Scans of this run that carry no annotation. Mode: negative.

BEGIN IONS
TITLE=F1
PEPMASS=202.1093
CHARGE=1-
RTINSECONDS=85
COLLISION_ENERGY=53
76.9951 281
91.9908 424
130.0896 284
202.1104 999
END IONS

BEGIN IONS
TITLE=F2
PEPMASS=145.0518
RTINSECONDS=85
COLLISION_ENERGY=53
55.0400 77
58.9419 66
81.9261 90
87.0098 211
99.9270 734
100.9353 245
115.9223 999
END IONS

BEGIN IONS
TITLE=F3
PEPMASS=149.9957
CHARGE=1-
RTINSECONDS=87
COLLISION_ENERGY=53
51.9115 122
53.9976 129
61.0009 148
63.0489 185
91.9907 179
106.0059 560
112.0938 185
149.9955 999
END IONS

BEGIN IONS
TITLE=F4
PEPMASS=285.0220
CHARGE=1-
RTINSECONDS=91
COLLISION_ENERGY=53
57.9753 682
80.9653 718
91.9908 999
142.9325 884
END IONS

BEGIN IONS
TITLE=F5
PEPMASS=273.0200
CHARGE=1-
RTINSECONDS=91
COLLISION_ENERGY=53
68.9958 999
89.0251 334
112.9871 243
182.9893 40
END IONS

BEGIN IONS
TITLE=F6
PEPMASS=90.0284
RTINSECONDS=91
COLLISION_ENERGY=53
56.9995 7
72.0174 28
88.0128 21
90.0285 999
END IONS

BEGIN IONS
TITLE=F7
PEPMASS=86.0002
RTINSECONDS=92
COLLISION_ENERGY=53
53.3262 40
53.3485 40
53.4864 43
57.4358 37
58.6808 40
64.3040 45
70.3064 41
75.4104 45
80.5212 46
86.0002 999
END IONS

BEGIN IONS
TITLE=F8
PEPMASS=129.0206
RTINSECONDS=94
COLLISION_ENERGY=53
57.9238 37
84.9437 257
85.0301 999
129.0209 160
END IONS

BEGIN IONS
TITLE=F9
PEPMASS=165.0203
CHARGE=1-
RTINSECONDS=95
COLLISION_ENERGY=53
91.9916 561
121.0310 999
154.1181 141
165.0205 227
END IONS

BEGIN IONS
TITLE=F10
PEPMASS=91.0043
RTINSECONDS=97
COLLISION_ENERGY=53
51.5370 999
56.7205 996
END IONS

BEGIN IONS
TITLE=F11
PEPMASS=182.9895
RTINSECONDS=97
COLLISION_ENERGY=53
68.9958 999
112.9871 251
END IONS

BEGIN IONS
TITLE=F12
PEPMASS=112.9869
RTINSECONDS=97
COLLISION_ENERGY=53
68.9958 999
112.9870 36
END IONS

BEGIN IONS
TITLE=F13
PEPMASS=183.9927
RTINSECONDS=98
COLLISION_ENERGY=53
68.9958 999
69.9993 547
91.9908 63
112.9873 134
113.9904 212
END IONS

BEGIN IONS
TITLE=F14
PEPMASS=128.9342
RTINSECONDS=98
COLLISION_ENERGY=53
84.9438 999
85.0302 410
91.9903 204
END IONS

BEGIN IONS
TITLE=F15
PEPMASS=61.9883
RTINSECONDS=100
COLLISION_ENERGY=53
61.9883 999
END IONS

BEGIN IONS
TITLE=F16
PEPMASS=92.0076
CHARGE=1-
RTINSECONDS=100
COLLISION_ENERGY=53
75.8830 881
76.0173 891
89.1008 999
END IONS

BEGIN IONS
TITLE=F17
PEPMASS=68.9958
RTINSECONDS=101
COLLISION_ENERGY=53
54.4193 858
54.4224 886
57.5163 846
58.5612 839
65.7805 925
65.9234 966
67.3416 999
END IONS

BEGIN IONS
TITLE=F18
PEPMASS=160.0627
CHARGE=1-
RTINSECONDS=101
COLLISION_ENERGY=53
82.0253 675
88.0411 999
91.9901 902
160.0632 714
END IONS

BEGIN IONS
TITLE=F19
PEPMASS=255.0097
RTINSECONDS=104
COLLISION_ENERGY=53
89.0253 999
91.9892 360
92.0618 279
126.8874 344
219.1073 393
END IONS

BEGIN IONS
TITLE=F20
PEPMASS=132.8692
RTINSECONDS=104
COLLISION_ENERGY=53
68.9958 999
91.9887 97
91.9934 96
112.9874 143
126.1704 95
132.8693 978
END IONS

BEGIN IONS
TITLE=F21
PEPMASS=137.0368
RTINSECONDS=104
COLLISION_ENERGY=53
66.0350 149
91.9913 100
93.0467 999
137.0372 162
END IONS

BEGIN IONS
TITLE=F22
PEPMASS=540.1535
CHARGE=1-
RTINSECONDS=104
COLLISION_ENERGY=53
65.0399 90
79.9579 470
91.9882 90
91.9934 111
93.0355 530
119.0516 748
121.0311 999
150.1451 94
241.0878 408
241.1138 106
313.0641 99
321.0449 339
360.2428 102
395.0915 100
438.4926 111
480.5675 104
487.5873 104
END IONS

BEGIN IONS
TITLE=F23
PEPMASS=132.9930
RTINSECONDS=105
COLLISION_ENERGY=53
68.9958 999
91.9918 181
96.9773 121
112.9871 225
END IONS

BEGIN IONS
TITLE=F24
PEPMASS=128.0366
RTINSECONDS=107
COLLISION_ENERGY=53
53.5279 149
56.2080 141
60.3330 157
78.6404 167
84.9240 190
121.6862 197
121.6955 192
128.0370 999
END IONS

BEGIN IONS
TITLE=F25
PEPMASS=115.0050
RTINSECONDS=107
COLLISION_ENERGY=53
56.9249 15
65.8968 19
71.0140 999
91.9917 40
115.0056 100
END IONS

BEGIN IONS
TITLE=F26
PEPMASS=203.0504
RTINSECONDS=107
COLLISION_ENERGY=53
74.0249 999
91.9895 704
93.0357 385
125.0736 165
END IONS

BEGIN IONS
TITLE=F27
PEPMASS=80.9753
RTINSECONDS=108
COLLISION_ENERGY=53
56.1625 870
59.1830 999
75.4993 922
END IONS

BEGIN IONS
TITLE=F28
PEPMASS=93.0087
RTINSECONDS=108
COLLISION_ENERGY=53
64.0067 415
65.0146 808
65.9987 449
93.0103 999
END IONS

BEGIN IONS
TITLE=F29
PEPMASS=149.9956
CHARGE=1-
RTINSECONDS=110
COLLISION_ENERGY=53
52.0545 260
70.9938 209
91.9928 321
106.0062 755
149.9958 999
END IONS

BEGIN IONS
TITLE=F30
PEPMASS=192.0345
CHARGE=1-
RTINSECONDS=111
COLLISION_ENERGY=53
91.9894 997
92.9993 571
114.0574 999
119.8609 575
122.9714 597
END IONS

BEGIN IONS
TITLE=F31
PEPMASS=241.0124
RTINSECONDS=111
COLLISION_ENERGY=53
54.9626 370
60.0780 372
90.0040 495
91.9902 999
END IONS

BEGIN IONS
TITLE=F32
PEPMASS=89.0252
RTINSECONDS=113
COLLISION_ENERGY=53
71.0142 37
87.0093 20
89.0251 999
END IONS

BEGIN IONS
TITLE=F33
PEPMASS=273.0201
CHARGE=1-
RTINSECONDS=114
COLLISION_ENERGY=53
68.9959 999
89.0252 275
108.0840 22
112.9871 178
END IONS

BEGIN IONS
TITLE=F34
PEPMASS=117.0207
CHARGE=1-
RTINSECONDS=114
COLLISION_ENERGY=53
73.0297 325
74.0331 999
100.0132 94
END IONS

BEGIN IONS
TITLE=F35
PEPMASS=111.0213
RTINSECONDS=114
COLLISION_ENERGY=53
57.6698 24
59.1357 22
67.7081 26
74.1777 20
81.5706 24
91.9901 49
95.8288 24
111.0214 999
END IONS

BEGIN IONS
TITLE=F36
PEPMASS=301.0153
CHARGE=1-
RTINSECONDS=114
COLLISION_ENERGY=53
65.0059 24
68.9959 162
73.0297 999
91.9919 38
99.0097 70
117.0208 511
END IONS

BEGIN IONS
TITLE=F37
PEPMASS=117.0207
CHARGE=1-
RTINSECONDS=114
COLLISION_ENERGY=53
54.9344 51
71.0482 48
73.0297 918
74.0332 89
75.0339 999
75.1106 49
90.9768 58
91.9919 75
100.0032 52
101.0141 102
END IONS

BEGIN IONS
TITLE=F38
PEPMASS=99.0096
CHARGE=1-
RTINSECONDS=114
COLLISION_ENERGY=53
51.9499 188
55.0192 183
87.0645 203
91.9882 285
91.9932 446
99.0098 999
END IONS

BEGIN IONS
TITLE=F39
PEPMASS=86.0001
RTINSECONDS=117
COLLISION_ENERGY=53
52.3924 44
65.1065 47
86.0002 999
END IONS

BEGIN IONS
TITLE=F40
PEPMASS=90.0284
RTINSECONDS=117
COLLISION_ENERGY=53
52.2836 86
53.4537 87
54.4590 99
56.1382 83
56.6616 82
67.5884 98
90.0285 999
END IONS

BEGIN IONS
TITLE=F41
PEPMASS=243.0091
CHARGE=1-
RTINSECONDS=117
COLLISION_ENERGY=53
57.9755 592
91.9929 999
98.0091 637
112.9897 731
142.0676 885
END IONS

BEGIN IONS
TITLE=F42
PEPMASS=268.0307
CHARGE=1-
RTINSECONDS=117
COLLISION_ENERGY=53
58.0448 20
60.4447 24
60.5536 25
61.9883 999
62.4343 21
74.4355 27
78.5472 24
88.1836 29
91.9918 53
100.8185 27
189.5248 25
END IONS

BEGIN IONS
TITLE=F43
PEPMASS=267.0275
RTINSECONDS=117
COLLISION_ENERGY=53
50.8186 205
52.6698 196
59.6078 282
61.7731 228
69.7052 217
91.9903 999
140.2222 220
140.4809 248
248.3220 324
255.1614 272
END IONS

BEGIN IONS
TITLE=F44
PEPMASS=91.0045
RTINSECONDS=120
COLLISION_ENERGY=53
59.2440 892
81.0627 963
82.6798 999
END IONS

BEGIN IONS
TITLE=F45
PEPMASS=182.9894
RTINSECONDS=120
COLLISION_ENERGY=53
68.9958 999
112.9871 255
END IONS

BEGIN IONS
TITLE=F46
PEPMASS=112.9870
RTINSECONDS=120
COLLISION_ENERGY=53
68.9958 999
112.9872 32
END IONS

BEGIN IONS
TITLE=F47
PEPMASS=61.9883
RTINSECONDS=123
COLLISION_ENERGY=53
61.9884 999
END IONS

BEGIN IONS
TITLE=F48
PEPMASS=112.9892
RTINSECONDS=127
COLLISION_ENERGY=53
68.9958 999
112.9874 35
END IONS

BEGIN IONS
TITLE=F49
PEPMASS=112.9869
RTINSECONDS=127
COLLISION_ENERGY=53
68.9958 999
112.9868 43
END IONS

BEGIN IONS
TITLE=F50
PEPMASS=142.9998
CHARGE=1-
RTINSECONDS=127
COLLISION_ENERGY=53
59.0137 496
71.0141 352
87.0091 400
99.9269 872
115.9221 999
END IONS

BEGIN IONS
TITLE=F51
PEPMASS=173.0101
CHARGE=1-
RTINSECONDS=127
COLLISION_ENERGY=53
63.0395 244
71.0140 396
91.9913 965
143.8773 311
144.0037 999
END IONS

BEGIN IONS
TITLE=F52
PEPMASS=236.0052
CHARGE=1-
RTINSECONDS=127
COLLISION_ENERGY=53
52.0851 26
61.9883 999
63.8555 34
73.4600 30
78.5499 28
91.9927 66
115.3490 29
215.7730 33
END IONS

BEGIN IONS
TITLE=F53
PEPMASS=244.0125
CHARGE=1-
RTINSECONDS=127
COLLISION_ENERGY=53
91.9903 393
99.9268 999
118.9519 366
211.1785 256
END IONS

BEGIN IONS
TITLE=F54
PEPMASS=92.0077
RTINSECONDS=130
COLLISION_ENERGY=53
52.3188 999
53.0573 983
END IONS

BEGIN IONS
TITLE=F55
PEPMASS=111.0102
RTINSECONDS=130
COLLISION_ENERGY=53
55.0188 999
66.9497 807
91.9931 903
END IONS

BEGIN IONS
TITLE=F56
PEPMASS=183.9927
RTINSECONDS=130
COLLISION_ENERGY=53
68.9959 999
69.9993 426
79.0797 40
91.9911 100
112.9873 113
113.9902 234
END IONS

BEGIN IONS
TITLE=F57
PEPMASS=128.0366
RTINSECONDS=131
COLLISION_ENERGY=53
66.9036 151
68.9075 192
78.0796 180
128.0366 999
END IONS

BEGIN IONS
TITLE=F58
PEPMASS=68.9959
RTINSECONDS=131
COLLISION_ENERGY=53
51.6747 999
END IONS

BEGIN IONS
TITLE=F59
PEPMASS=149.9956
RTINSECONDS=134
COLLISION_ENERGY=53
52.9292 155
66.0894 212
74.9435 158
100.9903 209
106.0057 509
122.9903 197
149.9953 999
END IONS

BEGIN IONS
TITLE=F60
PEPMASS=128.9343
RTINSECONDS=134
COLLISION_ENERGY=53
67.0193 314
68.5341 130
81.6115 145
84.9438 999
109.7209 160
END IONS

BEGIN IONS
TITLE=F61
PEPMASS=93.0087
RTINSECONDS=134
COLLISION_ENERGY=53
64.0066 230
65.0146 655
65.9985 279
93.0102 999
END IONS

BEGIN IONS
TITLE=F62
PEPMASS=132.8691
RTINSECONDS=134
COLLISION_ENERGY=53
68.9958 999
71.0140 124
112.9872 142
115.0052 127
125.0363 80
132.8689 526
END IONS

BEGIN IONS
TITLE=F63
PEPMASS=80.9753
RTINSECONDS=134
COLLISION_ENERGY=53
50.4948 847
55.3540 976
60.5452 999
60.5903 960
64.3639 950
79.2266 885
END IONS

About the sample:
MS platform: Thermo Q Exactive Orbitrap
Run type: pooled QC
Sample: chromatography: HILIC; Merck SeQuant ZIC-HILIC (150 x 2.1 mm, 5 µm); sample source: Quality Control; treatment group: Quality Control
Data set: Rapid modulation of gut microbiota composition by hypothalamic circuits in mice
